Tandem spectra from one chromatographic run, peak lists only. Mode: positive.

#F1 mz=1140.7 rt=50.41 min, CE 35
879.5 (16), 914.5 (14), 1010.7 (49), 1011.7 (32), 1012.6 (13), 1053.5 (44), 1054.7 (22), 1055.8 (10), 1077.9 (11), 1081.6 (999), 1082.7 (694), 1083.7 (268), 1084.8 (90), 1111.6 (36), 1112.6 (18), 1121.7 (403), 1122.7 (235), 1123.8 (89), 1124.7 (25)

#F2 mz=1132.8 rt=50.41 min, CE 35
665.4 (21), 1043.3 (32), 1083.7 (18), 1101.5 (999), 1102.6 (40)

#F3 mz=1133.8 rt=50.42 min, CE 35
665.4 (23), 666.5 (16), 893.5 (11), 1043.5 (36), 1044.5 (27), 1083.5 (11), 1101.5 (999), 1102.5 (448)

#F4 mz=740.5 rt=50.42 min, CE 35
306.4 (13), 337.5 (13), 595.4 (51), 596.5 (22), 597.5 (264), 598.4 (30), 599.5 (999), 600.5 (288), 629.5 (23), 707.4 (13), 723.4 (39)

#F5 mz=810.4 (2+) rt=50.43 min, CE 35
308.3 (33), 439.0 (24), 626.5 (29), 666.1 (148), 667.2 (24), 671.3 (22), 679.8 (382), 680.5 (237), 681.2 (77), 722.3 (69), 723.2 (90), 727.8 (42), 736.7 (999), 737.7 (156), 779.1 (25), 780.4 (37), 788.2 (145), 789.1 (51), 793.3 (60), 794.2 (66), 994.5 (36), 1065.5 (93), 1066.5 (45), 1164.6 (157), 1165.6 (70), 1166.7 (48), 1221.7 (52), 1222.8 (57)

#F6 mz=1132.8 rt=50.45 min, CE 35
665.4 (39), 892.4 (18), 1043.5 (34), 1083.4 (11), 1101.5 (999), 1102.6 (17)

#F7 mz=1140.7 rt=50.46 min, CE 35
914.6 (11), 1010.7 (27), 1012.6 (15), 1053.7 (39), 1054.6 (23), 1081.6 (999), 1082.7 (550), 1083.7 (227), 1084.7 (60), 1111.8 (22), 1121.7 (383), 1122.7 (252), 1123.7 (106), 1124.7 (26)

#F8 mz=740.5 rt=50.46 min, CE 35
319.4 (17), 373.4 (25), 595.5 (66), 596.8 (48), 597.6 (296), 599.5 (999), 600.4 (338), 629.6 (24), 693.1 (11), 703.9 (22), 721.5 (11), 723.4 (58)

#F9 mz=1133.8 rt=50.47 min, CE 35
665.5 (15), 892.5 (10), 1043.4 (22), 1044.5 (21), 1101.5 (999), 1102.6 (524)

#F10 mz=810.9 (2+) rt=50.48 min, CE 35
308.2 (33), 665.9 (139), 666.6 (93), 672.4 (27), 680.1 (693), 681.1 (111), 715.2 (24), 722.8 (173), 723.7 (40), 727.7 (73), 728.6 (27), 736.7 (999), 737.5 (185), 738.3 (29), 788.1 (168), 789.3 (45), 792.9 (38), 793.7 (92), 994.6 (46), 995.5 (24), 1065.5 (102), 1066.6 (53), 1164.6 (230), 1165.7 (123), 1166.6 (58), 1221.7 (131), 1222.7 (27), 1223.8 (37)

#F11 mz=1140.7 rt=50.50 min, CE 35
914.8 (26), 915.6 (10), 1010.6 (36), 1011.5 (34), 1012.6 (13), 1053.6 (29), 1054.7 (27), 1080.0 (10), 1081.7 (999), 1082.7 (574), 1083.7 (257), 1084.6 (49), 1111.7 (27), 1112.8 (15), 1121.7 (370), 1122.7 (215), 1123.7 (91), 1124.7 (15)

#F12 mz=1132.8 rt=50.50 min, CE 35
665.3 (31), 859.5 (10), 1043.5 (31), 1083.8 (13), 1101.5 (999), 1102.5 (27)

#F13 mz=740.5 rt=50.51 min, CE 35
306.4 (20), 319.3 (11), 337.4 (15), 373.5 (14), 433.7 (12), 563.3 (10), 595.6 (48), 597.4 (360), 599.5 (999), 600.6 (324), 626.6 (12), 628.6 (21), 629.5 (38), 723.4 (32)

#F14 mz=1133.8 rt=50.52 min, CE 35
1043.5 (33), 1044.5 (15), 1083.8 (16), 1084.8 (11), 1101.6 (999), 1102.6 (503)

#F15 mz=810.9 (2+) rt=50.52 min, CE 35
308.3 (40), 421.4 (21), 456.2 (36), 658.3 (22), 666.1 (115), 679.9 (380), 680.6 (362), 689.1 (27), 722.3 (90), 723.0 (105), 727.6 (40), 728.6 (45), 736.6 (999), 737.7 (164), 788.2 (164), 789.2 (42), 793.2 (80), 794.2 (66), 994.5 (83), 995.7 (33), 1065.6 (130), 1066.6 (30), 1164.5 (195), 1165.5 (140), 1166.6 (48), 1221.6 (116), 1222.5 (51), 1223.6 (28)

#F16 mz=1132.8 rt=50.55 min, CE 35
665.3 (32), 892.3 (17), 1043.4 (40), 1083.5 (17), 1101.5 (999), 1102.6 (37)

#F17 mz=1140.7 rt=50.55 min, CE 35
879.6 (15), 914.5 (17), 1010.6 (35), 1011.4 (16), 1053.6 (34), 1054.7 (17), 1055.7 (11), 1081.6 (999), 1082.7 (507), 1083.7 (210), 1084.7 (49), 1111.8 (31), 1113.5 (14), 1121.6 (356), 1122.7 (261), 1123.8 (71), 1124.8 (19)

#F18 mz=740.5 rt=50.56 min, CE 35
317.4 (18), 319.3 (12), 337.3 (19), 373.3 (11), 595.6 (50), 596.9 (43), 597.5 (272), 599.5 (999), 600.6 (308), 628.7 (12), 629.5 (43), 671.6 (11), 721.2 (15), 723.4 (44)

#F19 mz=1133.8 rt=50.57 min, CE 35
665.3 (19), 666.5 (10), 892.5 (10), 1043.4 (42), 1044.5 (28), 1084.7 (11), 1101.5 (999), 1102.4 (497), 1103.7 (11)

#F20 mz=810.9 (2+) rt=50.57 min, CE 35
308.2 (46), 439.3 (19), 555.6 (18), 658.7 (20), 666.0 (152), 666.9 (64), 679.8 (361), 680.5 (294), 681.4 (50), 722.7 (127), 723.6 (17), 727.9 (41), 728.5 (22), 736.6 (999), 737.6 (192), 788.2 (197), 789.2 (50), 793.4 (53), 794.2 (19), 994.5 (34), 1065.5 (68), 1066.6 (46), 1164.6 (189), 1165.6 (163), 1166.7 (37), 1221.5 (77), 1222.4 (37), 1359.9 (24)

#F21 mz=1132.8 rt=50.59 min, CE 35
665.2 (20), 1043.5 (27), 1083.8 (15), 1101.5 (999), 1102.6 (16)

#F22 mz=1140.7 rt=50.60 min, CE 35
915.6 (13), 1010.6 (55), 1011.7 (27), 1012.5 (10), 1053.7 (43), 1054.7 (16), 1055.8 (15), 1077.9 (16), 1081.7 (999), 1082.7 (529), 1083.7 (253), 1084.8 (47), 1111.7 (48), 1112.7 (19), 1121.1 (27), 1121.7 (324), 1122.7 (186), 1123.8 (81), 1124.8 (25)

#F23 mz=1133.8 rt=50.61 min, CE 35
665.4 (24), 666.4 (12), 892.5 (10), 1043.6 (12), 1044.5 (24), 1083.8 (21), 1084.9 (10), 1101.5 (999), 1102.5 (452)

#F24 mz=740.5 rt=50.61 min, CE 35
306.5 (11), 595.4 (58), 596.7 (33), 597.6 (303), 599.4 (999), 600.5 (323), 627.5 (19), 629.5 (28), 707.1 (12), 723.2 (29)

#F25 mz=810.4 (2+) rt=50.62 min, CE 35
308.3 (26), 421.3 (24), 657.4 (24), 665.8 (117), 666.8 (157), 671.5 (31), 680.1 (815), 681.1 (124), 722.7 (209), 723.6 (40), 728.0 (49), 735.3 (22), 736.6 (999), 737.6 (213), 788.2 (210), 789.1 (41), 793.4 (90), 794.5 (61), 994.5 (56), 995.6 (24), 1065.5 (87), 1066.6 (67), 1067.6 (22), 1164.6 (203), 1165.6 (104), 1221.7 (67), 1222.6 (36), 1223.6 (23)

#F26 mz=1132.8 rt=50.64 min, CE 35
665.5 (26), 892.4 (17), 1043.6 (44), 1083.8 (11), 1101.5 (999), 1102.5 (29)

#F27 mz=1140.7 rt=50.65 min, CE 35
783.8 (10), 879.5 (25), 914.6 (15), 915.7 (11), 964.4 (13), 1010.7 (55), 1011.8 (26), 1012.7 (12), 1053.7 (30), 1054.7 (30), 1055.7 (12), 1081.7 (999), 1082.7 (654), 1083.7 (226), 1084.7 (86), 1111.7 (24), 1121.7 (473), 1122.7 (242), 1123.7 (94), 1124.8 (32)

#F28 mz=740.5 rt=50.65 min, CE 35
245.4 (12), 319.3 (16), 371.3 (10), 373.3 (16), 561.4 (10), 595.5 (82), 596.5 (20), 597.5 (382), 599.4 (999), 600.6 (413), 627.5 (12), 629.4 (58), 721.6 (15), 723.4 (55)

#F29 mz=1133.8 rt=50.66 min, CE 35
665.4 (18), 892.4 (11), 1043.6 (49), 1044.5 (23), 1083.8 (17), 1101.4 (999), 1102.5 (469)

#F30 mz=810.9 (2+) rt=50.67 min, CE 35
308.1 (80), 421.3 (58), 626.4 (55), 657.8 (48), 666.1 (339), 667.1 (101), 679.8 (536), 680.5 (640), 681.5 (81), 722.6 (259), 723.5 (77), 727.8 (77), 728.7 (36), 736.4 (915), 737.1 (999), 738.2 (76), 761.1 (36), 788.0 (113), 788.7 (85), 793.8 (102), 994.5 (81), 995.7 (68), 1065.6 (149), 1066.5 (62), 1164.5 (315), 1165.6 (171), 1221.6 (153), 1222.6 (79)

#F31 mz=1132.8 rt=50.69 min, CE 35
665.4 (29), 892.5 (14), 1043.4 (25), 1101.4 (999), 1102.6 (16)

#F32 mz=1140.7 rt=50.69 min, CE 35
879.5 (24), 880.7 (13), 897.5 (10), 914.7 (22), 1010.6 (55), 1011.6 (24), 1012.5 (20), 1053.6 (39), 1054.7 (26), 1055.7 (16), 1081.6 (999), 1082.7 (599), 1083.7 (241), 1084.7 (77), 1111.8 (28), 1112.9 (11), 1121.7 (457), 1122.6 (287), 1123.7 (120), 1124.8 (33)

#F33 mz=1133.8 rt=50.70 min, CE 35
665.6 (17), 892.4 (19), 1043.6 (30), 1044.5 (15), 1101.4 (999), 1102.5 (483)

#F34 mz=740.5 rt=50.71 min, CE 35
319.7 (22), 373.5 (36), 501.6 (14), 595.5 (52), 596.3 (47), 597.5 (310), 598.9 (233), 599.6 (999), 600.5 (339), 629.5 (55), 641.3 (14), 671.6 (13), 696.5 (10), 722.9 (37), 723.7 (28)

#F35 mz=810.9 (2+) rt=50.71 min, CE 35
308.2 (44), 421.3 (28), 439.3 (31), 657.8 (21), 666.1 (293), 667.0 (28), 680.1 (640), 681.2 (114), 722.8 (161), 728.0 (41), 736.6 (999), 737.4 (163), 738.1 (50), 780.2 (23), 788.2 (174), 789.5 (21), 793.2 (93), 794.1 (38), 994.6 (56), 995.5 (23), 1038.7 (24), 1065.5 (127), 1066.6 (58), 1164.5 (233), 1165.7 (153), 1166.7 (38), 1221.6 (100), 1222.8 (69)

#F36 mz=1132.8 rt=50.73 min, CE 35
665.5 (32), 892.1 (10), 892.7 (10), 1043.5 (40), 1083.7 (11), 1101.4 (999), 1102.7 (27)

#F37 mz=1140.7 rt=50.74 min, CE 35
914.6 (14), 915.5 (12), 1010.5 (49), 1011.7 (33), 1053.7 (41), 1054.6 (10), 1055.7 (10), 1081.7 (999), 1082.7 (543), 1083.7 (199), 1084.8 (51), 1111.7 (25), 1112.7 (21), 1121.7 (352), 1122.7 (209), 1123.6 (96), 1124.7 (25)

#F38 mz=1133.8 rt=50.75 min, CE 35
665.5 (19), 666.4 (15), 1043.6 (33), 1083.6 (20), 1084.7 (14), 1101.5 (999), 1102.6 (494)

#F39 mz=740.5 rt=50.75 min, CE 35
306.5 (17), 317.5 (13), 337.4 (12), 373.5 (11), 595.5 (55), 596.7 (72), 597.5 (297), 598.5 (27), 599.5 (999), 600.6 (255), 627.4 (19), 629.6 (17), 709.6 (10), 723.2 (36)

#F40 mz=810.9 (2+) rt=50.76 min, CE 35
308.2 (42), 555.5 (21), 666.1 (175), 667.3 (26), 671.2 (26), 672.1 (30), 679.8 (435), 680.5 (374), 722.6 (105), 723.3 (100), 728.1 (55), 736.6 (999), 737.5 (242), 780.5 (37), 788.0 (127), 788.6 (112), 792.9 (48), 793.7 (46), 994.5 (40), 995.6 (37), 1065.5 (105), 1066.6 (33), 1067.5 (21), 1164.6 (195), 1165.7 (138), 1166.7 (33), 1221.6 (79), 1222.7 (65)

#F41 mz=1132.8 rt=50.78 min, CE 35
665.2 (27), 892.5 (15), 1043.6 (42), 1083.3 (12), 1101.5 (999), 1102.5 (19)

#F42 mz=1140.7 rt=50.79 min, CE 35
897.6 (10), 914.6 (15), 915.5 (11), 1010.6 (75), 1011.6 (20), 1012.7 (12), 1053.9 (29), 1054.9 (28), 1081.7 (999), 1082.7 (507), 1083.6 (219), 1084.7 (73), 1111.7 (27), 1112.9 (14), 1121.7 (358), 1122.6 (176), 1123.7 (66), 1124.7 (14)

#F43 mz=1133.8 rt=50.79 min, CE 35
665.2 (16), 892.5 (21), 1044.6 (27), 1101.5 (999), 1102.5 (557), 1103.5 (13)

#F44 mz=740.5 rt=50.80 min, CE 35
306.4 (30), 311.4 (11), 523.7 (24), 595.6 (118), 596.8 (132), 597.6 (371), 599.5 (999), 600.5 (356), 609.4 (11), 627.5 (14), 628.5 (26), 629.5 (95), 641.7 (10), 672.3 (11), 708.7 (10), 722.8 (14), 723.4 (71)

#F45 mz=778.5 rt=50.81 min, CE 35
225.5 (358), 240.0 (155), 282.3 (214), 289.2 (226), 372.5 (246), 377.9 (174), 407.4 (288), 444.7 (348), 465.6 (246), 498.4 (329), 518.5 (315), 572.6 (165), 574.4 (179), 596.2 (336), 599.5 (999), 601.3 (192), 615.7 (455), 651.3 (217), 680.9 (294), 681.6 (257), 704.9 (261), 706.4 (276), 707.4 (186), 727.6 (198), 729.3 (630), 741.3 (349), 746.5 (172), 761.0 (330)

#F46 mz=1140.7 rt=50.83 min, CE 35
879.6 (17), 914.4 (17), 927.8 (11), 1010.6 (67), 1011.7 (26), 1012.5 (15), 1053.8 (32), 1054.8 (23), 1055.7 (15), 1081.6 (999), 1082.6 (577), 1083.6 (250), 1084.8 (61), 1111.6 (27), 1112.7 (23), 1121.6 (418), 1122.7 (246), 1123.8 (71), 1124.8 (26)

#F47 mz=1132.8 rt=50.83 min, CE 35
665.4 (32), 892.4 (17), 1043.4 (35), 1083.8 (21), 1099.5 (12), 1101.5 (999), 1102.5 (49)

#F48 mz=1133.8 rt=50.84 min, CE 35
665.4 (15), 666.5 (17), 892.5 (10), 1043.5 (33), 1044.7 (26), 1083.7 (15), 1084.5 (13), 1101.5 (999), 1102.5 (425)

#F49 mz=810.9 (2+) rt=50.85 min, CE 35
538.2 (22), 657.6 (28), 666.2 (148), 667.2 (45), 679.8 (335), 680.5 (274), 681.7 (39), 722.6 (151), 723.4 (29), 727.7 (61), 728.7 (33), 736.6 (999), 737.5 (168), 788.1 (181), 789.1 (52), 792.8 (22), 793.6 (74), 794.6 (24), 994.6 (35), 995.5 (30), 1065.5 (96), 1066.5 (48), 1164.6 (193), 1165.6 (133), 1166.6 (48), 1221.6 (61), 1222.6 (49), 1223.7 (27)

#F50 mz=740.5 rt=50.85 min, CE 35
235.3 (12), 337.5 (24), 373.5 (61), 397.6 (10), 574.5 (10), 595.5 (97), 596.8 (115), 597.6 (406), 598.9 (50), 599.5 (999), 600.6 (362), 627.7 (15), 629.4 (67), 643.5 (12), 648.2 (10), 671.6 (10), 675.5 (10), 692.4 (18), 709.0 (14), 722.5 (22), 723.4 (106)

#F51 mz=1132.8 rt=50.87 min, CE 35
665.4 (23), 810.9 (11), 892.5 (24), 1043.4 (48), 1083.4 (14), 1101.5 (999), 1102.6 (22)

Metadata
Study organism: Glycine max
Instrument: LTQ-FT (Thermo Fisher Scientific)
Run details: organism: Glycine max; cultivar: Kamogawashichiri; tissue: green seed
Title: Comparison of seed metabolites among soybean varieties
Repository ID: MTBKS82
